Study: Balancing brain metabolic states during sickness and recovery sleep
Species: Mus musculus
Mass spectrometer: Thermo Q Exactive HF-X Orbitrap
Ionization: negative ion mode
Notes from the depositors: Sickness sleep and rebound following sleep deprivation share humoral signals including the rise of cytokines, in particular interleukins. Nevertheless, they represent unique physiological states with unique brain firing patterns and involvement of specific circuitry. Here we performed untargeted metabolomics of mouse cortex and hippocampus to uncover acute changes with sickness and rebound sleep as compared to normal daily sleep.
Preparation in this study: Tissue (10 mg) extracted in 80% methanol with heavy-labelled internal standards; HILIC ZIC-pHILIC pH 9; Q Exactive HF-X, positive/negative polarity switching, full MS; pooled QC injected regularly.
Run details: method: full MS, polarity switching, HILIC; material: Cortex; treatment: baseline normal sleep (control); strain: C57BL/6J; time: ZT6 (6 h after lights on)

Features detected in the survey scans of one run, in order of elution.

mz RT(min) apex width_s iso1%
253.1445 1.43 3.1e5 8 -
149.0094 1.43 2.9e5 8 -
419.2932 1.45 4.6e6 16 26
138.0195 1.45 3.9e6 8 -
133.0657 1.45 2.9e6 4 -
401.2907 1.45 2.5e6 17 24
842.5565 1.45 1.8e6 20 42
284.2580 1.45 1.1e6 12 -
568.2682 1.45 9.8e5 12 33
298.2464 1.45 6.5e5 13 -
870.5874 1.45 6.0e5 11 63
699.4978 1.45 5.8e5 22 -
673.4817 1.45 5.5e5 18 -
693.4124 1.45 4.1e5 8 -
758.5712 1.45 4.0e5 13 -
286.2714 1.45 3.9e5 17 -
795.5596 1.45 3.2e5 22 -
847.5907 1.45 3.1e5 10 -
173.1182 1.45 3.1e5 28 -
143.1076 1.47 4.4e6 65 -
449.3037 1.47 3.4e6 16 24
311.2955 1.47 3.3e6 13 18
85.0294 1.47 1.6e6 13 -
866.5566 1.47 1.4e6 20 -
436.2533 1.47 1.3e6 11 -
71.0677 1.47 1.3e6 17 -
71.0683 1.47 1.0e6 17 -
723.5959 1.47 7.9e5 13 57
417.3222 1.47 5.3e5 16 -
848.6028 1.47 5.1e5 16 -
818.5564 1.47 3.9e5 16 59
310.3115 1.47 3.8e5 14 -
373.2594 1.47 3.8e5 11 -
269.2486 1.49 2.5e6 18 19
97.0294 1.49 1.1e6 14 -
219.1026 1.49 9.3e5 13 -
339.3267 1.49 9.1e5 18 -
284.2749 1.49 7.0e5 9 -
189.0920 1.49 5.6e5 14 -
371.2802 1.49 5.3e5 11 -
125.0971 1.49 5.1e5 22 -
419.2569 1.49 4.1e5 26 -
375.3116 1.49 2.8e5 12 -
296.2593 1.51 3.3e6 14 22
283.2270 1.51 2.9e6 12 22
297.2433 1.51 2.7e6 14 -
70.5716 1.51 9.0e5 18 -
145.0505 1.51 8.9e5 16 -
457.1868 1.51 8.7e5 14 42
281.8807 1.51 8.0e5 11 -
403.3065 1.51 8.0e5 14 -
284.6579 1.51 7.8e5 11 -
186.1135 1.51 7.4e5 10 -
326.2701 1.51 7.3e5 18 -
329.2695 1.51 7.2e5 18 -
393.2777 1.51 6.2e5 19 -
282.2409 1.51 4.9e5 23 -
715.6098 1.51 4.9e5 8 -
284.2551 1.51 4.8e5 8 -
297.2799 1.51 4.8e5 17 -
771.5061 1.51 3.9e5 7 67
277.1556 1.51 2.9e5 10 -
299.2587 1.53 1.0e6 16 -
867.5599 1.53 7.9e5 21 -
255.2409 1.53 7.7e5 6 -
285.1259 1.53 7.0e5 9 -
792.5412 1.53 6.1e5 19 50
451.2450 1.53 6.1e5 10 -
552.2735 1.53 5.0e5 12 45
261.1497 1.53 4.4e5 18 -
177.0921 1.53 4.2e5 25 -
134.0691 1.53 3.9e5 12 -
528.2733 1.53 2.9e5 14 -
844.5643 1.53 2.9e5 8 -
283.2240 1.55 2.8e6 11 -
280.2649 1.55 1.3e6 16 -
344.2806 1.55 8.2e5 20 34
255.2009 1.55 6.0e5 19 -
268.2645 1.55 3.9e5 13 -
185.1182 1.55 3.8e5 25 -
211.1339 1.55 3.6e5 25 -
243.1713 1.55 3.3e5 7 -
191.0713 1.55 3.2e5 16 -
395.2436 1.55 3.2e5 16 -
231.1027 1.55 3.0e5 7 -
159.1025 1.55 2.9e5 11 -
182.9640 1.56 4.0e6 10 -
283.2569 1.56 3.8e6 10 -
298.2748 1.56 1.8e6 13 22
205.1597 1.56 1.5e6 21 20
314.2699 1.56 1.1e6 16 -
184.9611 1.56 1.1e6 13 -
70.5710 1.56 1.1e6 19 -
155.1077 1.56 7.7e5 23 -
226.1812 1.56 6.3e5 13 -
506.2887 1.56 4.8e5 6 -
385.1786 1.56 4.6e5 13 -
619.2891 1.56 4.2e5 12 -
209.1183 1.56 3.9e5 22 -
153.0920 1.56 3.9e5 19 -
355.1678 1.56 3.3e5 9 -
849.6069 1.56 3.1e5 18 -
242.1762 1.58 2.2e6 9 14
482.2162 1.58 1.1e6 10 24
312.2543 1.58 7.3e5 16 -
528.3096 1.58 5.2e5 12 49
310.2385 1.58 3.3e5 12 -
700.5027 1.58 3.2e5 12 -
85.0294 1.60 1.5e6 4 -
167.0713 1.60 5.1e5 18 -
145.0869 1.60 4.2e5 11 -
129.0920 1.62 3.2e6 35 -
282.2718 1.62 7.1e5 17 -
846.5877 1.62 4.7e5 19 -
112.9855 1.64 4.0e6 10 -
462.2991 1.64 2.5e6 12 26
500.2784 1.64 2.1e6 12 27
171.1026 1.64 1.7e6 19 -
464.3144 1.64 6.4e5 13 33
214.0543 1.64 5.7e5 8 -
127.0400 1.64 5.5e5 22 -
185.0277 1.64 5.4e5 11 -
284.2772 1.64 5.3e5 10 -
794.5560 1.64 4.8e5 22 -
155.0713 1.64 4.8e5 21 -
241.1081 1.64 4.6e5 18 -
71.0138 1.64 4.4e5 34 -
163.1128 1.64 4.0e5 16 -
229.1557 1.64 3.9e5 11 -
255.2676 1.64 3.6e5 9 -
578.3469 1.64 3.1e5 7 -
791.5929 1.64 3.0e5 19 -
225.1132 1.64 2.9e5 20 -
83.0250 1.66 1.1e6 12 -
282.2896 1.66 4.4e5 7 -
255.2428 1.66 4.1e5 18 -
228.1605 1.66 3.5e5 8 -
163.0763 1.66 3.3e5 15 -
110.0359 1.66 2.9e5 18 -
132.0566 1.68 4.2e6 8 -
121.0519 1.68 2.6e6 11 -
109.0406 1.68 2.5e6 3 -
163.0624 1.68 2.0e6 7 -
148.0516 1.68 1.6e6 11 -
134.0359 1.68 1.6e6 11 -
118.0410 1.68 1.5e6 11 -
157.0516 1.68 1.2e6 4 -
136.0515 1.68 1.1e6 11 -
120.0566 1.68 1.1e6 9 -
131.0362 1.68 1.1e6 8 -
177.0781 1.68 1.1e6 8 -
91.0301 1.68 8.9e5 3 -
173.0829 1.68 8.4e5 10 -
130.0410 1.68 8.2e5 8 -
92.0253 1.68 6.8e5 4 -
105.0457 1.68 6.6e5 11 -
124.0515 1.68 6.3e5 7 -
108.0204 1.68 6.2e5 4 -
241.0846 1.68 6.0e5 8 -
82.0410 1.68 5.9e5 10 -
215.1106 1.68 3.4e5 9 -
134.0723 1.68 3.3e5 8 -
478.2939 1.69 2.8e6 11 26
480.3095 1.69 1.8e6 13 25
436.2832 1.69 1.0e6 9 25
199.0975 1.69 3.4e5 26 -
189.0921 1.69 2.9e5 8 -
237.1133 1.69 2.8e5 13 -
452.2783 1.71 1.7e6 9 27
357.2031 1.71 1.0e6 7 -
185.0819 1.71 6.2e5 11 -
572.2187 1.71 4.6e5 6 -
99.0087 1.71 4.2e5 12 -
213.9638 1.71 3.7e5 11 -
628.3262 1.71 3.2e5 10 -
403.0200 1.73 9.1e5 8 -
341.0195 1.73 6.6e5 8 -
149.0607 1.73 5.8e5 12 -
113.0607 1.73 5.6e5 17 -
463.2831 1.73 5.2e5 10 -
137.0243 1.73 5.1e5 8 -
311.6540 1.73 3.7e5 11 -
193.0869 1.73 3.4e5 22 -
490.2938 1.73 3.0e5 7 -
584.3575 1.75 1.8e6 9 32
437.2673 1.75 1.4e6 10 32
157.0869 1.75 9.9e5 10 -
522.3567 1.75 4.4e5 9 -
520.3410 1.75 4.3e5 7 -
604.3261 1.75 4.1e5 9 -
170.1187 1.75 2.9e5 9 -
582.3416 1.77 3.1e6 9 28
172.0154 1.77 2.6e6 6 -
254.1163 1.77 1.9e6 6 -
173.0078 1.77 1.3e6 6 -
131.0712 1.77 7.5e5 7 -
418.2446 1.77 4.9e5 6 -
180.0193 1.77 4.5e5 8 -
202.1085 1.77 2.9e5 4 -
494.3254 1.79 1.9e6 7 27
151.0399 1.79 1.1e6 138 -
464.2782 1.79 1.1e6 6 -
461.2674 1.79 7.4e5 9 26
214.1449 1.79 4.9e5 4 -
107.0502 1.79 4.1e5 6 -
468.2495 1.79 3.9e5 4 -
152.9958 1.79 3.7e5 9 -
183.0662 1.79 3.5e5 19 -
165.0557 1.79 3.4e5 7 -
139.0763 1.79 3.2e5 15 -
236.1057 1.79 2.9e5 6 -
273.0535 1.81 2.2e6 3 -
78.9590 1.81 1.2e6 10 -
135.0451 1.81 1.1e6 6 -
261.1343 1.81 8.6e5 7 -
139.0399 1.81 6.2e5 13 -
99.0451 1.81 5.4e5 26 -
111.0450 1.81 5.3e5 19 -
297.1343 1.81 4.7e5 6 -
125.0607 1.81 3.4e5 15 -
201.0768 1.81 3.1e5 11 -
245.1029 1.81 2.9e5 9 -
264.1370 1.82 3.5e6 3 -
117.0557 1.82 3.4e6 4 -
85.0295 1.82 2.8e6 6 -
73.0294 1.82 2.7e6 29 -
107.0363 1.82 1.9e6 4 -
123.0563 1.82 1.4e6 6 -
132.0566 1.82 1.1e6 4 -
359.0303 1.82 1.1e6 3 -
163.0626 1.82 9.7e5 4 -
121.0519 1.82 9.3e5 4 -
103.0400 1.82 7.8e5 4 -
208.0649 1.82 6.8e5 3 -
137.0356 1.82 6.7e5 4 -
201.1132 1.82 6.5e5 4 -
306.0765 1.82 6.2e5 11 -
329.0196 1.82 6.0e5 3 -
173.0454 1.82 5.8e5 6 -
310.1296 1.82 5.7e5 3 -
156.0666 1.82 5.7e5 3 -
143.0349 1.82 4.5e5 6 -
170.0822 1.82 4.2e5 3 -
215.0924 1.82 4.0e5 10 -
150.0672 1.82 3.6e5 4 -
130.0509 1.82 3.6e5 4 -
226.1085 1.82 3.4e5 3 -
179.0114 1.84 1.6e6 32 -
244.1190 1.84 8.7e5 9 -
187.0975 1.84 8.4e5 7 -
159.0661 1.84 4.5e5 11 -
133.9917 1.84 4.4e5 4 -
146.0458 1.84 4.3e5 4 -
169.0982 1.86 3.8e6 8 9
138.0196 1.86 3.7e6 27 -
188.0928 1.86 2.1e6 7 8
96.9695 1.86 2.0e6 63 -
102.0559 1.86 9.7e5 25 -
237.0915 1.86 6.8e5 4 -
147.0298 1.86 4.2e5 17 -
123.0216 1.88 3.5e6 9 3
156.9460 1.88 1.5e6 8 -
171.0662 1.88 7.7e5 13 -
242.1034 1.88 5.8e5 10 15
86.9747 1.88 5.8e5 8 -
189.0767 1.88 3.8e5 10 -
140.0716 1.88 3.7e5 12 -
128.0352 1.90 3.9e6 10 6
234.9234 1.90 5.1e5 7 -
139.0164 1.90 3.3e5 9 -
170.9968 1.92 1.3e6 13 -
75.0027 1.92 3.8e5 3 -
200.9989 1.92 3.0e5 8 -
74.9969 1.96 3.4e5 3 -
129.0920 1.99 2.5e6 8 -
93.0345 2.01 4.4e6 10 -
172.9578 2.03 4.9e5 22 -
96.9695 2.05 1.7e6 31 -
115.0763 2.07 4.7e6 6 -
377.1421 2.07 4.5e5 25 -
166.0509 2.07 3.4e5 19 -
77.0129 2.09 4.3e6 11 -
75.0137 2.09 4.3e6 3 -
129.0920 2.10 2.7e6 15 -
74.9968 2.10 1.0e6 6 -
248.9731 2.10 3.3e5 18 -
121.0294 2.12 4.7e6 6 -
84.0090 2.14 1.8e6 57 5
73.0295 2.16 2.3e6 13 -
93.0012 2.18 1.0e6 214 -
93.0345 2.20 4.5e6 24 -
89.0243 2.20 3.3e6 12 -
105.0556 2.20 6.6e5 65 -
84.0090 2.22 2.3e6 29 -
105.9358 2.22 7.5e5 16 -
123.9019 2.22 5.9e5 22 -
125.9001 2.22 3.5e5 12 -
107.9340 2.22 3.3e5 12 -
138.0195 2.24 3.8e6 13 -
73.0295 2.24 2.5e6 10 -
91.0300 2.27 3.0e5 10 -
114.9361 2.29 8.6e5 25 -
143.1076 2.31 3.8e6 8 -
171.1390 2.35 1.9e6 75 -
75.0202 2.38 9.3e5 6 -
87.0450 2.40 4.0e6 12 -
138.0195 2.40 3.6e6 22 -
143.1076 2.46 3.5e6 34 -
135.9708 2.46 3.6e5 31 -
121.0293 2.48 4.7e6 11 -
93.0345 2.48 4.5e6 8 -
143.1076 2.48 3.2e6 7 -
174.0406 2.48 1.8e6 329 -
91.0300 2.48 8.3e5 6 -
147.0675 2.50 4.2e5 7 -
121.0406 2.55 1.7e6 20 -
124.9912 2.55 7.0e5 10 -
121.0294 2.57 4.3e6 7 -
91.0300 2.57 1.3e6 4 -
120.0565 2.57 7.1e5 9 -
82.0410 2.57 6.0e5 4 -
241.2172 2.57 3.8e5 204 -
93.0345 2.59 3.7e6 20 -
133.0518 2.61 1.8e6 6 -
107.0443 2.63 1.7e6 7 -
76.9879 2.63 1.2e6 7 -
115.0035 2.65 6.8e5 11 -
100.0403 2.65 4.2e5 47 -
121.0294 2.67 4.4e6 8 -
130.9441 2.67 1.1e6 6 -
115.9206 2.67 8.5e5 7 -
116.9284 2.67 6.5e5 25 -
91.0301 2.70 3.6e6 10 -
133.0519 2.70 2.3e6 8 -
147.0675 2.70 1.7e6 15 -
159.0676 2.70 1.2e6 10 -
124.0515 2.70 9.6e5 12 -
173.0467 2.70 2.9e5 8 -
112.9855 2.72 1.4e6 8 -
121.0294 2.74 4.4e6 3 -
275.1687 2.74 3.4e5 22 -
297.1528 2.76 4.9e5 22 -
204.0335 2.76 4.2e5 12 -
821.5761 2.76 2.8e5 24 -
154.0872 2.78 1.1e6 29 -
114.9362 2.80 1.1e6 25 -
106.0492 2.80 3.9e5 8 -
249.0779 2.80 2.9e5 19 -
248.0800 2.82 2.5e6 20 -
124.0515 2.82 1.7e6 11 -
311.1686 2.82 9.2e5 27 -
241.0722 2.82 8.9e5 19 -
339.1998 2.82 4.1e5 25 -
239.1400 2.83 5.1e5 40 -
121.0406 2.85 3.3e6 18 -
112.9855 2.85 1.6e6 15 -
116.9344 2.85 5.9e5 27 -
524.2784 2.85 4.6e5 17 -
279.1634 2.85 4.4e5 26 -
201.0893 2.85 4.0e5 12 -
293.1796 2.85 3.4e5 21 -
173.0469 2.85 3.1e5 8 -
265.1478 2.87 1.5e6 29 -
137.9404 2.87 1.2e6 20 -
161.0468 2.87 5.2e5 8 -
185.0834 2.87 4.9e5 13 -
127.0400 2.87 3.6e5 18 -
500.2784 2.87 3.0e5 12 -
121.0518 2.89 3.0e6 19 5
325.1841 2.89 9.5e5 26 -
76.9880 2.89 8.0e5 9 -
80.9651 2.89 5.0e5 11 -
462.2991 2.89 4.4e5 11 -
157.0504 2.89 3.6e5 17 -
135.9450 2.91 3.1e6 19 -
133.0517 2.91 2.8e6 11 7
171.0677 2.91 2.1e6 8 8
213.0894 2.91 1.1e6 11 -
198.0785 2.91 9.6e5 13 -
90.0097 2.91 8.1e5 13 -
248.5817 2.91 7.6e5 24 -
478.2938 2.91 7.0e5 8 -
148.0628 2.91 5.9e5 12 -
212.0942 2.91 5.8e5 11 -
190.0542 2.91 5.7e5 6 -
114.0195 2.91 5.4e5 22 -
184.0628 2.91 5.4e5 12 -
136.9913 2.91 5.3e5 4 -
216.0890 2.91 5.2e5 13 -
188.0941 2.91 5.1e5 8 -
480.3096 2.91 5.0e5 8 -
156.0567 2.91 4.4e5 18 -
133.0406 2.91 4.4e5 12 -
183.0676 2.91 4.3e5 17 -
158.0722 2.91 4.1e5 13 -
210.0785 2.91 4.0e5 17 -
214.0734 2.91 3.8e5 17 -
164.0828 2.91 3.6e5 25 -
196.0627 2.91 3.4e5 10 -
243.0998 2.91 3.2e5 11 -
